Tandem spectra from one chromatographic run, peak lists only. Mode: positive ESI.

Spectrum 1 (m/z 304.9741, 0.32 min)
214.0023:6.0 213.0037:11.2 203.0507:13.5 191.9740:5.3 138.0488:5.8 137.0455:7.8 135.0012:100.0

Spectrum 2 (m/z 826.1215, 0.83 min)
623.0289:11.4 622.9660:2.1 622.0284:100.0 540.0010:3.0 205.0951:11.7 189.0739:4.9 188.0703:46.5 146.0582:2.1

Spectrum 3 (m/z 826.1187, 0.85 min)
624.0355:2.2 623.0320:15.5 622.0294:100.0 540.0078:2.5 205.0979:12.5 189.0735:5.3 188.0703:43.3 146.0576:2.7

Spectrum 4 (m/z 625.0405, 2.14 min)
623.0318:31.7 622.0286:100.0 558.0182:5.1 541.0082:4.2 540.0047:13.9 477.9883:7.8 475.9957:3.2 455.9884:3.2 415.9697:2.4 413.9773:3.0 393.9718:4.4 331.9566:2.1

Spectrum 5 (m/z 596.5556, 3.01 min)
481.2676:15.6 274.0886:65.5 257.1261:18.9 232.0854:20.0 226.1551:28.0 204.0840:22.0 199.1101:17.8 197.0453:28.5 186.0756:43.4 168.0696:15.0 167.0339:47.3 151.0385:22.8 144.0660:29.8 138.0538:63.1 131.1157:26.7 129.1014:100.0 126.0537:41.6 121.0267:23.6

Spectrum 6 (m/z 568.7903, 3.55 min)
543.3105:17.0 542.3076:48.2 514.3029:20.4 492.2227:16.1 457.2858:14.6 372.2018:16.6 355.1729:14.4 350.1461:25.7 312.1524:15.9 310.1368:17.2 280.1375:16.5 263.1405:100.0 244.1425:30.0 227.1146:31.8 213.0865:48.5 185.0984:22.7 155.0832:32.3 110.0715:64.9

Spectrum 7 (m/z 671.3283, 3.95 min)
492.2192:12.9 464.2072:18.5 418.2128:13.6 409.2091:17.0 400.2000:15.5 367.2364:14.3 367.1603:17.9 310.1384:36.0 301.1265:13.2 264.1446:23.9 263.1397:100.0 225.1237:39.5 213.0848:27.0 197.1309:15.2 155.0827:27.7 143.1184:13.1 127.0846:19.5 110.0707:23.8

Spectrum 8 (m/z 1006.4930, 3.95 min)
1006.4897:84.2 809.8925:17.5 809.3848:30.4 808.8810:30.2 563.2769:26.0 549.3047:26.4 464.2139:36.9 418.2096:16.4 400.2010:18.3 395.2257:52.0 382.1839:15.8 368.2381:13.2 367.2298:37.4 310.1361:16.5 264.1413:24.5 263.1384:100.0 155.0795:23.9 110.0713:22.8

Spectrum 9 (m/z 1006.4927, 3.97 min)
1006.4849:53.4 809.3781:15.7 792.3345:15.4 732.3483:14.7 731.8336:16.2 563.2802:19.6 549.3027:17.3 464.2143:40.9 418.2168:16.3 396.2296:15.9 395.2306:30.4 382.1838:15.6 367.2338:37.3 264.1398:35.3 263.1389:100.0 155.0821:20.9 110.0683:18.9 86.0977:15.6

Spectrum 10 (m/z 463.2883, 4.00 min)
463.2874:100.0 461.2769:4.9 377.0056:3.2 321.9659:4.3 289.1612:3.4 288.1597:30.4 204.0730:10.7 203.0705:31.4 137.0574:9.2

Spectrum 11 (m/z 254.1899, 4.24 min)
254.1895:60.0 226.1598:3.1 225.1465:21.6 224.1441:100.0 210.1218:4.1 209.1129:3.1 196.1149:4.2 193.0856:2.3 148.1118:2.5 139.0747:2.6 135.1032:4.2 134.0972:3.0 116.9982:4.1 98.9879:8.0

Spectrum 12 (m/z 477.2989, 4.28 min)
477.3004:100.0 340.9985:5.4 337.2082:5.4 318.0251:5.2 302.1749:8.1 276.0169:8.2 243.1493:5.3 215.0677:18.8 169.0616:6.5 98.9860:5.4

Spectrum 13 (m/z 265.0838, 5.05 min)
237.1018:2.5 169.0851:2.8 168.0860:10.4 167.0864:100.0 166.0760:12.5 165.0709:32.2 152.0617:33.1

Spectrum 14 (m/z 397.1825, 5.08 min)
397.1824:100.0 352.9076:4.8 339.2285:3.7 311.1472:7.3 272.9622:3.4 251.0927:3.9 167.0894:14.6 145.0527:4.7

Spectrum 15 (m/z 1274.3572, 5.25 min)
874.4816:24.8 761.4109:22.3 575.3007:28.2 469.2037:18.2 462.2218:47.4 359.1749:14.3 358.1715:100.0 354.1782:22.4 247.1360:18.6 245.0794:14.6 242.1835:14.7 230.1137:98.1 226.1198:17.8 204.0837:20.5 195.0754:17.5 159.0905:23.0 129.1008:29.3 120.0792:16.9

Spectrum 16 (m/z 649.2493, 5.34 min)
506.1972:4.2 429.1588:6.2 428.1619:5.5 327.1234:5.0 326.1231:12.7 301.1535:3.6 301.1135:5.2 300.1429:22.0 299.1382:100.0 298.1379:3.9 282.1203:4.4 271.1384:4.7 255.1067:3.6 239.1196:4.5 227.1044:3.9 217.1272:3.6 205.0954:5.4 120.0819:5.7

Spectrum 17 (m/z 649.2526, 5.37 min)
430.1564:3.8 429.1717:4.5 428.1804:5.9 428.1475:4.6 412.1650:5.2 327.1346:14.2 326.1266:11.8 317.9632:3.8 302.1187:3.7 301.1180:5.5 300.1399:20.9 299.1414:100.0 299.0613:3.7 283.1098:4.4 213.0898:5.5 159.0880:6.8 129.1030:8.3 102.0495:5.1

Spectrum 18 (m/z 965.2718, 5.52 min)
606.2919:10.9 585.2516:11.3 440.2136:24.8 398.1788:12.1 379.1593:13.8 288.1542:100.0 270.1433:25.5 234.1246:9.2 230.1143:8.9 223.1093:13.4 216.0988:35.0 201.1230:13.6 173.1282:11.1 169.0964:30.2 141.1005:9.2 136.0749:56.2 129.1009:23.5 120.0794:61.6

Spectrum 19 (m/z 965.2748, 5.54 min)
580.2620:12.8 440.2099:26.0 379.1581:12.9 311.1390:13.0 297.1552:12.0 289.1605:12.4 288.1550:100.0 270.1429:27.5 223.1087:11.8 219.1491:12.3 216.1003:24.9 201.1230:21.5 173.1269:12.4 169.0985:36.4 141.1016:12.8 136.0752:64.2 129.1013:16.9 120.0800:52.2

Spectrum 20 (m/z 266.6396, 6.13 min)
224.1394:11.5 223.1320:60.8 216.9778:25.0 198.9689:29.6 190.9612:43.3 184.0730:100.0 180.9551:12.5 172.9537:27.8 162.9460:17.6 154.9413:12.4 153.0532:14.3 149.0104:12.0 136.9311:27.4 135.0452:33.2 125.0006:15.4 118.9224:11.8 112.9912:17.8 104.1064:26.0

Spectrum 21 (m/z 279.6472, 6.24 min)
240.0983:22.8 228.9769:8.5 216.9769:24.2 198.9672:14.4 190.9610:22.4 189.0412:8.3 184.0743:100.0 181.0233:13.5 180.9559:10.1 172.9523:24.1 162.9480:19.4 154.9404:8.9 136.9299:32.2 124.9996:70.6 118.9193:10.2 112.9904:11.2 104.1054:20.4 86.0976:8.0

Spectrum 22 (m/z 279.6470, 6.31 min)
228.9783:16.5 216.9777:37.3 210.9677:7.6 198.9668:25.6 192.9577:10.2 190.9625:35.7 184.0726:100.0 180.9572:14.4 172.9524:18.4 166.0617:7.9 162.9476:15.6 154.9409:13.3 149.0122:11.7 136.9305:11.8 124.9980:28.5 118.9176:6.9 112.9898:12.5 104.1062:45.4

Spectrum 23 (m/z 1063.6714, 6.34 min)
1063.6709:21.9 546.3444:4.8 545.3428:26.5 544.3389:93.8 543.3253:2.0 542.3214:5.9 526.3287:4.6 522.3450:4.2 521.3424:26.3 520.3391:100.0 502.3288:5.7 483.2470:2.3 185.0761:2.4 184.0729:43.8 104.1064:21.1

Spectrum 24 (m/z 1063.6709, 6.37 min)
1063.6710:10.8 1061.6510:2.4 546.3448:4.0 545.3425:25.7 544.3392:88.0 543.3280:9.8 542.3215:32.3 526.3296:5.1 522.3448:4.4 521.3441:27.8 520.3397:100.0 502.3285:6.4 484.2499:4.5 483.2479:16.9 258.1122:2.2 185.0754:4.2 184.0728:62.9 104.1065:39.0

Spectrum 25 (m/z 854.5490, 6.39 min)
567.3333:2.5 566.3354:3.4 544.3242:6.4 543.3244:24.7 542.3193:100.0 542.1683:2.8 518.3167:2.8 502.3362:2.6 485.2503:5.9 484.2513:21.7 483.2471:80.5 337.2647:4.3 184.0721:7.9 146.9763:2.6 104.1065:46.7

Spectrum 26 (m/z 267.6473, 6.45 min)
240.0979:24.1 216.9799:29.4 198.9646:20.9 195.9629:8.5 190.9622:35.6 185.0787:8.3 184.0731:100.0 181.0264:12.1 180.9547:14.1 172.9549:25.8 166.0609:8.2 162.9466:20.6 154.9414:27.9 149.0101:11.7 136.9284:17.2 124.9984:46.6 118.9163:8.6 104.1068:17.4

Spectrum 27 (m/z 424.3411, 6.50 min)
424.3444:100.0 314.0166:5.3 283.1964:5.1 269.1732:5.3 227.1284:9.2 180.9578:4.5 157.0584:4.6 147.1164:4.6 145.1150:4.5 144.1037:27.7 137.1332:5.4 135.1145:5.2 121.1049:5.3 109.1029:8.6 105.0742:8.2 97.0678:4.6 95.0899:13.9 85.0297:75.4

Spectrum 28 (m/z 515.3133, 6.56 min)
479.3322:5.7 478.3274:19.7 478.2617:5.9 460.2520:5.4 459.2474:100.0 449.1966:6.0 437.1942:3.4 334.9583:5.1 314.2784:3.1 313.2725:35.2 240.0984:5.3 216.9779:8.7 198.9678:3.7 184.0730:12.3 146.9815:18.5 105.1094:3.2 104.1065:57.5 86.0958:4.4

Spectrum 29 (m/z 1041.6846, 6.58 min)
1041.6865:18.0 548.3604:4.9 547.3569:26.9 546.3538:96.5 528.3434:4.9 498.3457:4.1 497.3415:25.3 496.3380:100.0 478.3279:6.0 185.0759:2.2 184.0726:46.7 104.1063:21.7

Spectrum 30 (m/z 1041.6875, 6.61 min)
1041.6843:13.7 548.3598:6.5 547.3569:24.3 546.3547:93.1 545.3437:5.9 544.3392:19.7 528.3486:5.4 522.3563:10.1 519.3220:7.6 518.3188:25.3 498.3485:4.9 497.3405:25.3 496.3389:100.0 485.2640:6.9 459.2472:11.2 185.0758:6.5 184.0725:87.3 104.1069:35.1

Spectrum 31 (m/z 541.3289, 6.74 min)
505.3484:4.6 504.3428:13.2 504.2718:4.2 486.2678:5.1 485.2630:100.0 476.2238:2.9 475.2113:8.1 445.2766:2.5 340.2941:2.6 339.2895:26.5 339.2194:6.0 334.9578:3.0 240.1013:5.4 216.9797:4.7 198.9693:2.5 184.0724:16.1 146.9810:19.4 104.1065:49.2

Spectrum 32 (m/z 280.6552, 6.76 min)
228.9745:17.4 216.9780:34.9 210.9668:14.4 198.9668:29.5 190.9630:31.6 185.0743:10.1 184.0724:100.0 180.9566:12.1 172.9499:14.8 166.0625:10.5 162.9456:27.0 154.9408:13.8 150.0257:12.7 149.0220:53.9 136.9291:21.1 124.9992:33.3 112.9890:17.0 104.1048:51.5

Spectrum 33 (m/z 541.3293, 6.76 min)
505.3479:2.9 504.3450:11.3 486.2685:6.6 485.2643:100.0 483.2475:2.5 475.2146:7.9 340.2934:2.4 339.2900:21.3 339.2196:4.7 247.2462:2.3 216.9824:3.0 184.0737:27.3 176.9923:2.5 146.9808:22.6 135.1137:3.2 124.9954:2.6 123.1193:2.5 104.1052:51.3

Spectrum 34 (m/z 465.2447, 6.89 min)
465.2456:100.0 424.2654:4.6 410.1874:6.5 409.1819:10.5 391.1771:5.2 313.2003:4.3 311.9902:3.9 292.2993:16.4 223.0585:9.6 197.0819:6.9 184.0779:5.6 177.0567:4.7 173.1353:4.6 151.0731:8.2 147.1182:5.5

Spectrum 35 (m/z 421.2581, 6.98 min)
419.2801:21.7 369.2120:14.6 255.1021:36.8 245.1191:36.1 228.1106:10.8 227.1078:52.1 212.0772:10.9 211.0728:100.0 209.0919:18.6 199.1099:41.0 189.0031:7.9 183.1150:7.9 182.1040:14.5 181.1004:64.2 167.0890:12.5 159.0811:11.0 129.0675:8.5 124.9969:10.8

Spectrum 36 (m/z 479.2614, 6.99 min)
479.2592:100.0 477.2830:3.4 423.1985:6.8 405.1902:5.8 341.3112:11.1 310.3092:4.4 199.0655:4.0 184.0733:9.7 181.0805:3.4 181.0529:4.1 181.0298:6.5 158.1152:3.8 124.9990:3.8 98.0628:3.3 95.0823:3.2

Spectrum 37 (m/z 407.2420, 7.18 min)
407.2429:9.9 368.3881:5.6 333.1641:5.6 315.1711:7.9 265.2700:8.3 264.2673:19.9 262.2560:7.8 253.1100:4.6 236.0700:4.6 209.0362:4.6 184.0735:100.0 170.9923:5.0 166.0752:5.7 163.0142:7.8 143.9869:5.1 124.9981:13.7

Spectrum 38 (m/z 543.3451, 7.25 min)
507.3633:2.9 506.3607:13.3 488.2845:9.3 487.2780:100.0 477.2289:3.9 443.2516:2.7 342.3090:3.8 341.3040:30.0 334.9599:3.2 254.9937:2.7 240.0971:4.1 216.9778:5.3 198.9672:2.8 184.0736:8.8 146.9807:16.7 105.1093:2.5 104.1066:49.7 86.0965:3.6

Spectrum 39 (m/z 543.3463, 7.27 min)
506.3597:7.4 488.2820:5.1 487.2790:100.0 477.2328:3.0 443.2444:2.1 341.3026:25.5 254.9933:2.4 240.0982:3.5 216.9772:2.8 198.9673:2.9 184.0738:15.8 146.9811:16.9 105.1073:2.1 104.1061:43.2 86.0940:2.4

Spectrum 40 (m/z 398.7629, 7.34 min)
339.2198:10.2 338.2088:7.2 337.2016:24.0 319.1938:19.3 312.2993:10.1 311.2914:100.0 309.1725:3.2 265.2709:2.8 264.2669:4.8 247.9289:3.1 185.0749:4.1 184.0722:15.7 184.0462:4.6 163.0154:10.4 162.9433:3.9 124.9978:6.5 115.9537:3.4 86.0971:4.1

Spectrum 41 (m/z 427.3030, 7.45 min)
427.3045:100.0 343.1962:3.6 337.1998:5.4 216.9767:3.6 215.0830:3.7 198.9328:4.7 184.0705:9.2 177.0884:3.9 144.0067:5.0 86.0956:5.5 81.0700:3.7

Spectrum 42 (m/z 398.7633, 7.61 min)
355.2113:5.7 339.2189:20.0 338.2056:26.8 337.2040:100.0 331.2129:11.5 319.1927:33.9 313.2018:5.0 264.2786:4.6 262.2540:11.4 247.9319:6.2 208.2044:4.4 184.0737:42.8 181.0198:4.7 163.0122:20.9 148.9661:6.8 124.9986:6.6 117.9608:6.9 115.9603:5.7

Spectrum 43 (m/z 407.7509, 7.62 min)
335.1660:13.5 334.1611:11.9 333.1399:6.3 264.2724:26.7 262.2548:21.0 225.0437:6.1 191.0052:9.7 189.0108:7.5 184.0720:100.0 182.9908:6.7 181.0210:12.2 174.9907:8.4 171.0363:8.1 170.9911:7.3 163.0166:26.0 142.9974:11.1 124.9981:27.8 95.0785:6.2

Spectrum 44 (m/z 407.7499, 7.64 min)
335.1683:12.0 334.1731:12.5 264.2705:20.8 263.2663:7.3 262.2543:17.4 189.0030:10.4 187.0045:6.2 185.0765:8.9 185.0142:6.3 184.0728:100.0 181.0228:10.2 174.9897:11.0 170.9970:6.9 165.0148:5.9 163.0159:20.4 157.0137:6.3 142.9770:6.3 124.9985:17.3

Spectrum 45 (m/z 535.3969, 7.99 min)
535.3969:21.0 478.3448:4.3 389.1558:4.3 363.1751:20.5 341.2617:6.9 340.2574:11.8 339.2508:100.0 337.2029:28.0 282.2766:4.4 275.0561:4.5 221.1467:5.3 217.1936:4.5 187.1069:4.8 185.0106:6.8 184.0727:24.2 163.0169:6.6 87.0407:4.6

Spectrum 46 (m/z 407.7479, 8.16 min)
335.1720:7.5 334.1719:9.8 264.2692:20.9 262.2539:16.8 203.0257:12.7 199.0254:7.4 191.0031:8.1 189.0045:19.3 185.0737:11.6 185.0087:14.2 184.0727:100.0 174.9895:9.8 169.0166:8.6 168.9815:7.5 163.0165:27.3 140.9887:7.4 131.0006:10.4 124.9992:36.5

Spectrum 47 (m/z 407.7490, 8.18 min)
334.1688:6.0 264.2672:20.3 262.2496:14.7 241.0576:5.7 190.9991:5.6 189.0076:8.6 185.0783:8.9 185.0131:8.9 184.0740:100.0 181.0237:6.3 174.9914:13.1 170.9939:6.1 165.0028:7.7 163.0128:18.6 157.0152:7.1 140.9863:7.1 125.0007:9.5 86.0968:6.0

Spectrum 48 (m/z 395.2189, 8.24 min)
331.1754:20.3 199.0228:25.6 195.0674:22.9 191.0024:25.1 189.0064:68.7 185.0097:28.8 184.0702:20.4 177.0070:18.6 174.9905:100.0 173.0123:29.4 171.0353:20.4 170.9956:32.5 158.9941:27.6 157.0160:27.4 148.9609:21.8 145.0159:39.7 142.9998:28.7 116.9816:22.2

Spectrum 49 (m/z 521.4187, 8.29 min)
467.2680:18.3 264.2661:11.9 252.1202:7.2 251.1266:22.5 241.0673:9.7 224.1378:6.8 223.1325:11.7 197.0735:6.3 195.0587:9.1 185.0757:11.9 184.0719:100.0 169.0867:5.9 167.0699:54.7 151.0740:7.2 149.0569:13.9 121.1024:6.6 111.0416:6.0 104.1071:9.1

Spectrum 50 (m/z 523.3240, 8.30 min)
523.3224:100.0 521.3090:11.7 506.3555:1.2 468.2560:1.7 467.2575:7.4 465.2400:1.7 457.4067:0.7 292.1250:0.8 196.0709:0.7 189.1646:1.0 185.0763:1.8 184.0720:22.5 181.0556:1.2 179.0717:0.8 177.1587:0.8 147.1149:1.7 147.0800:1.0 101.0596:1.1

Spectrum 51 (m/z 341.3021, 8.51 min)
264.2690:15.1 263.2672:5.5 262.2531:20.4 236.2280:6.1 213.2073:6.0 211.0112:7.0 186.0765:5.2 184.0732:100.0 184.0409:5.4 140.9959:5.4 130.9998:6.3 124.9985:15.8 98.9796:5.0 95.0871:7.5 82.0623:5.5

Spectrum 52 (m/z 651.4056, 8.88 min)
651.4064:100.0 649.3944:8.4 596.3486:4.1 595.3430:7.5 521.2734:2.6 371.1704:1.1 202.0723:1.5 186.0761:1.1 185.0763:7.5 184.0731:42.7 124.9990:1.8

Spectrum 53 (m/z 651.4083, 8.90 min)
651.4081:100.0 649.3967:15.2 596.3560:2.3 595.3409:8.3 593.3291:3.1 539.2706:1.9 521.2729:3.0 379.1690:1.7 373.1747:1.9 371.1436:1.7 335.1714:2.1 279.2225:2.2 241.0737:2.3 203.0168:2.0 186.0758:6.3 185.0760:12.6 184.0725:78.7 124.9966:3.6

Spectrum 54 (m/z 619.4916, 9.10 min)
619.4900:79.9 617.4729:27.3 558.0207:31.7 541.0125:7.9 540.0049:73.3 477.9891:41.4 475.9958:22.3 455.9880:23.8 415.9752:13.9 413.9773:13.7 393.9734:21.8 351.9572:5.8 340.2564:19.9 339.2493:100.0 337.2363:12.9 331.9511:12.3 291.9373:5.6 289.9462:6.8

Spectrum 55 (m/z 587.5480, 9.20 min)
587.5482:100.0 184.0698:3.3 181.0863:1.7 104.1062:3.3 99.9930:1.7

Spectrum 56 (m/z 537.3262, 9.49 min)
500.2837:5.6 499.2713:13.4 421.2236:9.0 367.1707:4.2 366.1682:31.8 365.1684:84.5 327.1118:8.0 310.1084:35.4 309.1039:90.5 308.1172:4.1 283.2792:10.1 282.2790:32.2 281.2939:4.2 271.0536:11.0 264.2661:4.2 256.2624:3.9 254.0461:14.7 253.0431:100.0

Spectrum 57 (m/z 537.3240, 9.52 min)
499.2698:8.0 477.2803:7.1 421.2335:8.4 365.1634:52.4 363.1648:10.5 311.2926:6.0 310.1125:6.3 309.1023:70.6 307.1225:6.2 299.3021:15.9 284.2747:5.6 283.2783:8.1 282.2762:85.1 271.0511:5.6 264.2698:6.3 254.0346:7.9 253.0421:100.0 147.1134:8.7

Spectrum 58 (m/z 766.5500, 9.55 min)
628.5373:4.9 627.5315:11.4 626.5159:10.9 626.4534:3.0 625.5185:18.4 623.4954:4.4 361.2705:2.2 341.2991:7.4 340.2815:2.6 339.2886:13.2 203.1773:3.8 185.0776:7.7 184.0727:100.0 161.1360:2.6 107.0827:3.1

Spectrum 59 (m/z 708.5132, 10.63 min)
705.5513:5.7 665.4719:7.3 664.4590:26.7 663.4550:49.6 639.4937:10.9 609.4003:7.9 608.3950:41.0 607.3922:79.2 552.3369:34.8 551.3290:100.0 496.2628:14.6 495.2658:78.9 441.2097:4.5 439.2029:17.4 211.1028:5.6 205.1192:4.5

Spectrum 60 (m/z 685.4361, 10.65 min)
685.4358:100.0 184.0710:0.6

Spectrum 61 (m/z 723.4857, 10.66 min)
686.4341:23.6 685.4335:100.0 665.4537:2.5 664.4529:11.1 663.4484:20.9 609.3964:3.1 608.3960:16.0 607.3867:45.8 553.3312:2.8 552.3254:23.1 551.3300:58.9 497.2615:3.4 496.2711:15.7 495.2642:61.5 440.2088:3.2 439.2054:11.0 363.1743:2.2

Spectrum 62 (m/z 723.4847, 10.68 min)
686.4437:24.7 685.4384:100.0 685.3458:4.8 664.4731:6.7 663.4490:18.5 608.3987:14.8 607.3935:40.2 553.3347:3.4 552.3375:16.5 551.3317:45.1 497.2652:3.1 496.2724:19.4 495.2692:49.2 440.2141:4.3 439.2094:9.7

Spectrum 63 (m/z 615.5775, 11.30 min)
615.5782:100.0 560.5291:3.8

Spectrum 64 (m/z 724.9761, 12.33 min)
724.9814:7.2 713.9589:7.5 712.9579:2.8 711.9573:15.9 704.9596:5.8 703.9580:45.5 702.9620:16.1 701.9634:100.0 685.9445:7.0 684.9537:3.7 683.9521:24.5 681.9564:11.3 663.9406:3.5 637.9404:5.0 602.0229:6.9 599.9222:2.9 582.0189:15.3 562.0063:3.0

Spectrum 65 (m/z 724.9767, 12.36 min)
724.9741:3.7 713.9584:7.0 712.9706:3.7 711.9579:21.8 704.9639:5.3 703.9591:50.4 702.9615:11.9 701.9608:100.0 685.9473:8.0 684.9513:3.7 683.9496:30.1 682.9586:2.7 681.9553:15.7 663.9469:3.9 637.9495:3.4 602.0206:11.9 599.9414:3.1 582.0193:12.1

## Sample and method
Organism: Homo sapiens
Instrument: maXis
Sample: material: plasma
Project: S aureus infection biomarkers
Accession: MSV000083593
